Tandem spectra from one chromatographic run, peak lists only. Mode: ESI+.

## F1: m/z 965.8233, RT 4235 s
mz,intensity
948.8898,100
948.0369,54
683.5927,41
947.1223,25
711.5563,21
930.9529,16
684.5600,16
642.6718,15
709.5852,13
905.7727,12
880.5443,12
681.5856,12
628.6151,11
641.6839,11
627.6810,10
921.6445,9
667.5371,9
631.4649,9

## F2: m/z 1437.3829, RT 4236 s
mz,intensity
1419.5754,100
835.7716,45
1420.4144,39
857.9952,35
589.7283,31
850.7617,31
1300.6510,29
1155.1646,27
603.5972,27
1279.3074,22
851.5244,22
852.5532,21
860.6229,21
810.5334,21
849.7390,21
826.7188,21
863.7651,19
879.7800,18

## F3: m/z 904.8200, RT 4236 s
mz,intensity
887.8856,100
605.6101,90
604.6187,90
603.6155,56
606.6185,43
623.6249,30
607.5796,30
602.6036,24
625.5695,17
886.8103,13
578.5702,13
577.5609,12
869.9226,11
632.6957,11
633.7189,8
621.6484,8
601.7323,7
631.6424,6

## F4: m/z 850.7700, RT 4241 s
mz,intensity
579.6138,100
577.6248,82
578.6060,82
551.5771,79
550.6042,73
576.6155,52
833.8419,34
549.5918,27
552.5944,25
553.5814,21
605.6384,18
575.6255,14
604.6489,11
548.6481,7
607.6609,6
524.5664,5
606.7100,4
525.5499,4

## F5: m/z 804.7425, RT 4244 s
mz,intensity
184.0729,100
185.0765,11
520.5780,7
649.4039,6
157.0990,6
522.0893,6
125.9674,6
121.8829,6
205.0710,6
268.7581,5
618.3746,5
548.9384,5
263.9901,5

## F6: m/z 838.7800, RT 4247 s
mz,intensity
565.6007,100
564.6207,78
539.5837,67
538.5865,66
579.6309,62
578.6135,43
537.5893,27
553.6313,26
552.5930,25
563.6299,25
821.9132,25
551.6070,22
593.6282,19
592.6395,14
566.5448,13
550.5835,13
577.6286,12
567.6312,12

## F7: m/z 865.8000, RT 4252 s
mz,intensity
565.6268,100
566.6028,69
564.6414,52
579.6677,49
848.8849,44
580.6348,43
591.6377,40
592.6394,35
578.6508,31
527.5819,28
590.6638,19
605.6490,18
553.5959,18
606.6507,18
563.6394,16
847.9348,14
593.6651,13
509.6687,12

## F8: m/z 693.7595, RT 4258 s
mz,intensity
676.7844,100
675.6683,16
371.4209,4
658.4220,4
370.3970,3
411.4693,3
677.7088,2
426.5226,2
649.9662,2
578.9827,2
674.5253,2
239.2882,2
547.5829,2

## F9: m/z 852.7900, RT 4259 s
mz,intensity
579.6244,100
578.6522,80
553.6091,58
552.6353,56
551.6118,23
577.6349,23
835.9125,14
550.6258,5
607.6428,5
606.6970,4
580.6466,4
554.2255,3
835.2406,2

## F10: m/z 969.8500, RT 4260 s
mz,intensity
952.1346,100
951.0607,30
953.0675,27
910.0353,16
934.2142,10
603.7222,10
934.9487,8
589.5989,8
686.6435,6
687.7413,6
629.8402,5
356.2264,5
933.2681,5
914.0339,4
688.7969,4
670.8223,4
912.2346,4
577.6514,4

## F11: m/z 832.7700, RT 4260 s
mz,intensity
184.0731,100
185.0768,15
124.9993,6
95.0856,6
267.2664,6
576.6075,6
109.1011,4
814.8949,4
264.2679,3
144.1896,3
290.6974,3
336.7622,3
560.1419,3
518.3002,3
449.9523,3
420.2279,3
291.2162,3
358.8154,3

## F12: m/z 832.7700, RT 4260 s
mz,intensity
814.9152,100
815.8776,56
576.6378,35
561.6913,32
184.1155,28
355.0578,26
575.5856,21
563.6570,20
533.6119,20
578.6966,17
550.5764,16
577.6938,15
549.6528,14
574.7086,14
548.7335,13
589.6418,13
547.5466,11
535.7036,11

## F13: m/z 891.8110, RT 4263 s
mz,intensity
593.6147,100
619.6010,73
875.8850,64
874.8438,64
577.6317,62
592.6405,57
554.6399,54
591.6132,52
572.6348,42
571.7010,42
553.6267,41
606.6801,33
857.7656,28
536.5444,28
339.3080,26
535.5870,22
605.7225,22
340.2881,22

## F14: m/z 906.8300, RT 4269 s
mz,intensity
606.6206,100
605.6421,74
607.6373,64
889.8912,31
604.6301,30
625.5774,19
603.6271,6
888.9282,5
579.6498,2
633.6090,2

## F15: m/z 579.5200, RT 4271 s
mz,intensity
265.2559,100
266.2516,98
239.2373,58
240.2194,44
322.2749,26
248.2265,21
247.2554,20
504.5740,20
321.2883,20
314.2794,17
562.7349,17
313.2838,16
267.2614,14
135.0423,11
151.1296,11
137.1054,11
149.1001,11
123.0760,10

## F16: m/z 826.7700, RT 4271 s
mz,intensity
553.6354,100
552.6465,86
551.6581,24
525.5775,12
581.6350,11
524.5677,11
580.6540,9
523.5645,4
579.6802,3
554.4249,2

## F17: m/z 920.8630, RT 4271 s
mz,intensity
621.6827,100
620.6389,84
902.9294,69
864.9799,60
903.9203,48
605.6507,41
619.5585,39
614.6863,32
577.6741,29
603.7177,27
885.8888,25
637.6710,25
602.7751,20
860.8547,19
578.6658,19
638.5697,19
665.6946,16
664.7072,15

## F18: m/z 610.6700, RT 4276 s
mz,intensity
591.8694,100
592.8328,15

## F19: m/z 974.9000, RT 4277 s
mz,intensity
957.0067,100
692.6246,99
958.1628,90
693.6160,58
939.4506,35
603.7385,35
666.6077,33
691.6857,30
577.6875,30
940.1063,29
914.7959,24
690.9429,24
675.7593,21
630.6940,20
665.5856,20
677.7969,19
605.7606,19
915.9380,18

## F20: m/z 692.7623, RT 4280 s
mz,intensity
675.6379,100
370.4038,16
674.1432,4
676.3648,2
153.0488,2

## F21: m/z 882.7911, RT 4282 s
mz,intensity
599.5861,100
625.6016,99
600.5815,40
626.5927,29
865.8877,16
597.5773,14
598.5782,12
601.6364,9
627.5945,9
628.7046,8
578.6411,5
865.0593,4
577.6502,4
573.6266,4
266.3356,3
602.6328,3
603.6789,2
604.7184,2

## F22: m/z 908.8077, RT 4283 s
mz,intensity
625.6025,100
626.5846,42
651.6132,15
599.6140,12
627.6194,11
623.5963,10
603.6235,7
600.6969,6
652.6003,6
624.6157,6
891.9491,6
604.5904,5
628.6791,4
653.5822,3

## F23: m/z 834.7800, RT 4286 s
mz,intensity
535.5264,100
563.6292,91
549.4693,87
566.7029,84
577.5591,81
816.9493,77
817.7991,63
589.6561,62
561.6422,45
578.5587,39
550.6831,36
576.5817,34
551.6121,29
575.6591,27
565.6653,24
603.5824,21
799.5104,21
594.7214,21

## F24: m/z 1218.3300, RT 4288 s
mz,intensity
609.6727,100
608.6688,51
610.6762,50
296.3308,2

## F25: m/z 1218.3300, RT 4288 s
mz,intensity
609.7893,100
608.8319,49
610.7376,45
611.3406,3

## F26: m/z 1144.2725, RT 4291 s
mz,intensity
1126.3029,100
1100.8480,66
1084.1489,64
560.5531,62
1103.0642,54
891.7089,54
506.3683,49
999.1383,46
557.5758,38
892.8145,33
945.7229,33
1127.2070,31
319.3208,31
552.7740,29
608.9259,28
533.3517,28
555.7036,27
904.9017,27

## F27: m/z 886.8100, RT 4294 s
mz,intensity
603.6646,100
602.6561,85
604.6738,66
869.9188,51
868.9413,48
630.6487,34
601.6343,34
629.6439,22
587.7050,11
577.7274,9
605.6040,8
628.6671,8
563.6085,7
615.6757,7
589.6465,7
528.6532,5
574.6721,5
851.0320,4

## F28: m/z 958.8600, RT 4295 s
mz,intensity
941.9491,100
677.5972,61
658.6671,31
625.6642,26
657.6561,24
940.9702,22
659.6224,21
606.6478,18
651.6289,17
605.6101,15
923.9631,12
633.6671,11
632.6172,8
607.6696,8
656.6485,8
675.6218,8
631.7226,8
655.6963,7

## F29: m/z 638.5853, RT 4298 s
mz,intensity
620.6771,100
520.7826,18
580.6185,14
367.4330,13
619.7096,12
450.7567,11
578.6247,11
621.7333,11
492.7206,11
548.7389,10
369.3495,8
577.7142,8
518.5724,7
339.3518,7
519.7905,6
602.5916,6
370.4301,6
508.4725,5

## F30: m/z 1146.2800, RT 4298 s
mz,intensity
608.8337,100
538.6632,71
552.7001,29
594.7726,27
1128.2841,19
560.5468,18
893.9055,13
566.8199,13
546.6324,9
893.2688,7
561.3792,7
1066.2322,7
1129.2087,6
1088.2709,6
890.7979,6
580.8944,5
1118.3866,5
539.3525,5

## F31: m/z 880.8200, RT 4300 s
mz,intensity
579.6592,100
607.6719,82
578.6551,74
580.6428,71
606.6813,67
581.6289,66
577.6739,21
863.9498,20
605.6653,16
552.6270,11
553.6387,10
551.5830,4
863.1759,3
635.7987,2

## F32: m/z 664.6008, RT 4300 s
mz,intensity
496.2684,100
552.3317,69
356.3885,52
495.2648,39
352.3934,16
608.3935,14
551.3300,14
338.3778,13
646.7197,11
328.3574,10
440.2054,7
439.2013,6
354.7468,3
223.0121,3
106.8939,3
342.1628,3
559.2387,3

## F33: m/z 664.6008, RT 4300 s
mz,intensity
608.4638,100
552.4129,15
356.3648,13
607.5396,12
369.2917,11
646.7465,11
647.7458,9
352.3989,4
632.8882,4
629.6455,3
328.3797,3
551.2324,3
604.8036,2

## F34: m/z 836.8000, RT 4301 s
mz,intensity
563.5944,100
537.5701,73
577.6096,29
551.6213,26
549.5137,17
819.8640,17
818.9014,16
565.5985,15
591.5970,14
535.6064,10
777.8120,8
564.7011,7
536.7214,7
576.5576,4
538.6200,4
509.5596,4
521.5504,3
523.7280,3

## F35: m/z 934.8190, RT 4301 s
mz,intensity
651.6447,100
649.6459,36
634.7112,34
627.6464,32
917.9509,28
650.6440,26
633.7961,26
652.6658,24
606.6667,23
635.7011,23
628.6526,22
653.6471,21
677.6631,19
605.6718,17
607.7327,12
625.6438,12
917.0332,9
632.6726,9

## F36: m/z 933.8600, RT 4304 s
mz,intensity
633.6595,100
634.6624,76
605.6244,60
632.6591,55
916.9126,53
606.6338,45
604.6129,36
933.8688,34
631.6272,17
649.6174,14
627.5797,13
651.6344,12
603.6077,9
607.6509,7
915.9702,6
630.7058,5
650.6935,4
608.7046,4

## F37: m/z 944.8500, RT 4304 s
mz,intensity
927.9943,100
645.6767,44
644.6771,31
643.6792,25
631.6665,20
619.6553,19
618.6774,19
630.6523,18
909.9774,13
927.1532,13
617.6755,11
642.6725,10
605.6171,10
606.6888,9
607.6421,8
616.6606,7
647.6693,7
604.6367,6

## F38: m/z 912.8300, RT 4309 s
mz,intensity
628.6289,100
629.6198,95
895.9363,56
894.9463,45
627.6110,44
630.7048,33
655.6641,25
654.7000,13
626.5875,13
894.1741,11
589.7101,11
656.7151,9
603.6754,8
606.6766,7
601.6697,6
605.7098,5
613.6298,5
554.6610,5

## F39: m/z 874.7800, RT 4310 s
mz,intensity
575.5776,100
603.6316,59
577.6066,32
857.8831,29
601.6669,20
605.6520,8
551.6746,5
857.2412,5
549.5884,5
839.8711,4
573.6110,4
629.6267,3
576.5393,3
604.6172,2

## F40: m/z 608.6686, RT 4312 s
mz,intensity
590.7867,100
591.7861,57
352.4365,28
353.4387,5

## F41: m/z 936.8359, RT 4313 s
mz,intensity
653.6278,100
654.5892,31
625.6444,24
651.6265,22
627.6143,15
626.6310,15
919.9236,15
652.6383,10
655.5702,10
679.6646,9
628.6453,6
631.6447,5
632.6585,4
629.6659,3
919.0065,3
603.5590,3
266.3005,3
635.6954,3

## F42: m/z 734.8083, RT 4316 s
mz,intensity
717.8551,100
716.7606,19
184.0829,12
370.4067,8
367.2446,3
183.1775,2
169.1511,2
181.1457,2

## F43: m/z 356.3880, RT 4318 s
mz,intensity
339.3908,100
340.0009,6
97.1347,4
315.8439,3
300.2395,3
214.1682,3
285.2635,2
278.1824,2
298.1602,2
112.0827,2

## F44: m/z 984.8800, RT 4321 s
mz,intensity
967.9685,100
966.9912,30
685.7185,28
684.7332,27
657.7053,16
656.6946,14
659.7645,12
658.6926,11
949.9899,11
632.6876,11
683.7329,10
631.6893,9
633.6880,9
604.6334,8
605.6341,5
630.6527,5
603.6717,5
655.6787,4

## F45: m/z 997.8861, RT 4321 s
mz,intensity
980.2749,100
981.0304,80
745.6522,16
938.1044,15
962.0844,15
936.1874,14
901.2517,11
646.6536,10
913.9503,9
672.7207,9
686.4579,9
632.7438,9
678.7446,8
657.9684,8
477.2823,7
390.2990,7
605.0745,7
912.0558,7

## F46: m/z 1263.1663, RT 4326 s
mz,intensity
701.7256,100
1245.2717,54
702.7059,46
650.6959,35
658.6797,30
659.6224,28
1246.3517,21
686.6908,20
675.8201,20
712.5194,17
1227.7120,15
631.6010,15
784.6616,14
660.7301,13
687.6130,12
979.1735,12
1218.5216,11
682.7855,11

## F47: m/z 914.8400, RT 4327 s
mz,intensity
630.6509,100
629.6605,69
898.0000,61
631.6754,60
896.9470,42
615.6248,19
657.6608,18
632.6775,17
603.6554,12
658.7945,12
591.6206,11
605.6802,10
895.9604,9
656.6641,8
574.6556,7
555.6774,7
617.6191,7
589.7266,7

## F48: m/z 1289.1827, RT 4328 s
mz,intensity
701.6898,100
700.6866,81
729.7433,14
702.6207,14
686.7458,13
1272.4033,12
703.7930,10
650.6865,9
728.7534,8
1007.0662,7
687.7189,7
757.7144,6
742.8655,5
906.7233,5
1000.0698,4
1232.2744,4
907.6654,4
659.6984,3

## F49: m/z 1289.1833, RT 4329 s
mz,intensity
700.6284,100
728.5961,22
701.6135,13
686.5571,11
742.5875,6
373.1604,6
966.9717,5
1223.7269,5
684.7004,5
1271.5145,5
1090.0104,4
702.6737,4
631.9242,4
676.2324,4
620.8530,4
658.6392,4
1229.7561,4
704.7667,3

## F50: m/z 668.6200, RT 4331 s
mz,intensity
370.3598,100
371.3586,75
650.8044,44
369.3815,40
651.7560,10
608.5932,8
649.7152,6
632.9644,5
371.9862,5
550.9352,5
633.7581,5
435.9350,5
549.6392,5
534.6654,5
610.1458,4
448.4415,4
368.3784,3
546.5498,3

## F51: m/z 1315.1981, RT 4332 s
mz,intensity
701.6881,100
700.7031,52
728.6282,40
729.7067,22
1298.5162,17
1287.2714,16
1059.9368,14
713.7938,11
711.9783,11
791.7277,11
702.5329,10
742.7067,9
1281.2537,9
714.7128,8
712.6509,7
754.9542,7
657.7269,6
1196.4052,6

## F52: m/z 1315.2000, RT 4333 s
mz,intensity
728.6419,100
700.6361,71
742.8496,33
1297.3059,23
701.6932,22
658.6473,20
707.8833,18
754.7477,15
702.6320,12
686.5771,8
729.4756,8
1238.0890,8
726.4818,8
731.6439,7
675.7274,7
621.9564,7
755.9441,6
1230.6803,5

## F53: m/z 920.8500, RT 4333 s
mz,intensity
619.6576,100
621.6825,90
620.6743,86
618.6843,68
607.6670,67
606.6627,59
903.9752,49
605.6633,37
647.6776,25
593.6132,22
633.6926,21
646.7434,19
617.6808,19
592.6570,18
604.6371,18
632.7026,17
903.3313,12
649.7167,12

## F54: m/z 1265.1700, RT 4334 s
mz,intensity
1247.4653,100
652.8492,75
703.7329,68
678.7395,60
1248.2772,59
650.6650,48
1235.2445,48
651.6771,44
659.6521,37
827.7635,36
704.7942,35
1125.2191,35
660.5099,32
1058.9457,31
832.6338,28
668.7469,28
702.7645,27
654.7194,26

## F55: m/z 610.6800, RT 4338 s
mz,intensity
591.8575,100
592.8354,19

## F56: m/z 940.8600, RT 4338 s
mz,intensity
657.6603,100
656.6992,87
923.9476,42
655.6766,34
923.0176,15
683.6851,12
682.6986,8
589.7080,6
641.5979,6
658.7144,6
266.2987,5
921.9874,5
617.6985,5
615.6183,4
267.3060,3
629.6880,3
654.7927,3
603.7303,2

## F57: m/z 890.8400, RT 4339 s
mz,intensity
591.6455,100
873.9583,42
577.5538,30
603.6139,29
617.6589,23
605.6096,22
589.6254,22
590.6777,14
563.5897,10
606.6763,7
633.7273,7
634.7111,6
619.6825,6
873.1602,6
565.6560,5
604.7168,5
609.6228,4
631.6685,4

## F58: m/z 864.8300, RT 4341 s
mz,intensity
565.6235,100
591.6411,94
577.6497,71
847.9170,52
563.5724,49
564.8803,40
605.7709,26
551.5969,26
579.6155,23
590.8801,18
847.0115,14
593.7031,10
578.6288,9
537.6966,7
592.7646,7
670.0529,5
589.8237,5
595.8511,4

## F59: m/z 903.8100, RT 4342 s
mz,intensity
604.6171,100
603.6630,51
886.9187,24
578.6193,6
630.6423,6
606.5986,6
605.6057,5
602.6692,5
577.6091,3
632.7192,3
886.2655,3
601.6353,2
580.6155,2
629.6110,2
868.8341,2

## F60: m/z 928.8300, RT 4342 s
mz,intensity
629.6674,100
911.9152,88
605.6545,60
603.6541,47
627.6710,21
893.9604,15
631.6775,12
577.6085,12
655.6465,10
601.6320,7
604.7174,4
657.7932,4
289.2849,3
630.5543,3
339.3319,3
628.7377,3
912.7092,3
341.4024,2

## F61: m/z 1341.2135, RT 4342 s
mz,intensity
700.7589,100
728.7416,56
784.9500,19
742.7964,17
1323.4155,12
782.6641,12
1281.1733,11
701.6833,11
730.8082,10
791.8583,9
866.0159,9
997.1217,9
1015.8323,9
1225.2318,8
549.5260,8
1253.2203,8
785.9636,8
476.5796,8

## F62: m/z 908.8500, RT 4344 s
mz,intensity
607.6317,100
606.6552,85
609.6570,29
608.6278,26
605.6687,25
635.6886,13
580.6091,10
891.9512,10
634.6635,10
581.6267,9
579.6453,6
633.7008,3
578.6315,3
552.6774,2

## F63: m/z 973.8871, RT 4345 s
mz,intensity
956.9591,100
956.0447,45
674.7715,28
673.7191,24
672.7896,22
955.1608,19
603.6873,18
939.0574,18
671.7245,14
675.7488,14
676.7724,12
648.7284,12
646.8529,11
645.8118,10
604.6805,9
916.1135,8
650.0560,8
621.7900,8

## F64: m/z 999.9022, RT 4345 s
mz,intensity
983.0770,100
982.0593,55
632.7717,15
700.8729,15
940.0040,14
675.8240,13
674.7118,13
671.7439,13
983.9587,13
676.8214,10
672.7631,10
633.9078,9
630.7412,9
964.2413,9
629.6658,9
698.9603,8
699.9507,8
647.7377,7

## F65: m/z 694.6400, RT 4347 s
mz,intensity
370.3571,100
676.8101,77
677.7504,70
371.3878,53
369.3357,45
676.1124,29
356.4057,29
576.7490,28
357.4426,26
635.0250,15
574.7109,14
560.7867,12
664.4795,10
606.8126,9
636.4720,9
662.8486,9
638.8669,9
658.7861,8

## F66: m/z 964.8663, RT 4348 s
mz,intensity
681.7042,100
947.9849,21
707.7263,21
682.7112,19
653.6671,15
625.6517,15
679.7096,12
626.7241,9
654.6803,7
655.6906,7
680.7764,5
683.6486,5
627.7029,4
709.7662,4
659.7937,3
947.0524,2
597.7098,2
641.7466,2

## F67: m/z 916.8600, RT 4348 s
mz,intensity
900.0072,100
617.6637,87
603.6719,54
659.7792,30
899.2297,28
632.6646,26
631.7295,26
660.7724,21
634.6956,20
565.6723,18
633.7339,17
564.6331,15
615.6447,15
591.6212,13
605.6960,11
606.7449,11
589.5858,10
563.6449,10

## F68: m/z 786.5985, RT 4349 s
mz,intensity
183.9969,100
768.9014,9
767.9329,6
502.5161,4
264.2565,3
504.5821,3
522.3630,3

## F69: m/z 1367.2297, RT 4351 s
mz,intensity
784.8281,100
785.9678,77
1350.4464,60
781.7819,42
1308.1785,40
783.8708,39
1084.0465,39
1322.2115,37
1086.0729,33
1116.0842,26
764.8397,26
738.6892,21
1027.6244,19
700.6191,19
656.6333,18
762.6223,18
742.7999,17
1310.7142,16

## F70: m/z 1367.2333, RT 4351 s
mz,intensity
1349.4890,100
784.8600,95
764.7651,84
756.7905,40
1111.0933,32
782.8361,30
727.8282,30
742.8849,27
753.9257,25
1076.8969,23
971.0662,22
1005.3304,20
998.8761,20
1204.6549,20
790.8717,20
1307.2806,19
754.6335,18
741.2650,18

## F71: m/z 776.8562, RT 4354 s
mz,intensity
759.9584,100
759.1434,34
370.4214,12
758.2667,8
520.7750,3
717.0240,3
646.8274,2
184.1485,2
169.2201,2
721.0540,2
464.8358,2
718.7231,2

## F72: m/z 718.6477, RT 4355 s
mz,intensity
369.3609,100
577.6064,90
700.9240,26
701.7390,22
184.0745,13
658.7262,6
699.9250,6
340.4186,5
578.5104,4
339.3954,4
564.8643,3
380.2981,3
676.8560,3
682.8053,3
674.7919,2
689.8929,2
370.1331,2
478.4432,2

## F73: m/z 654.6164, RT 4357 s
mz,intensity
636.7356,100
369.3280,60
366.4524,46
373.2847,41
637.6571,36
365.3430,24
299.2687,21
594.5760,21
599.5235,20
265.0861,14
563.6054,14
578.6656,13
392.4639,12
367.4034,12
596.5095,11
163.1736,11
558.4985,11
580.7117,11

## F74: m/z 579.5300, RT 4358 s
mz,intensity
562.7111,100
324.3770,12
296.3271,10
239.2094,7
352.4050,5
267.2475,5
265.3044,4
563.3889,4
560.7179,4
266.2209,4
268.2829,4
561.6437,3

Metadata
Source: Homo sapiens
Instrument: LTQ Orbitrap Velos
Study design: Lipidomics of primary human airway epithelial cells infected with recombinant icMERS-CoV or mock-treated, sampled over a 0 to 48 h time course. The design compares infected with time-matched mock cells to define the host lipid response.
Method: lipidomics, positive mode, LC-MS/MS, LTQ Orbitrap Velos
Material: primary human airway epithelial cells
Extract: MPLEx chloroform/methanol, lipid phase
Treatment: icMERS-CoV infection
Time: 0 h
Title: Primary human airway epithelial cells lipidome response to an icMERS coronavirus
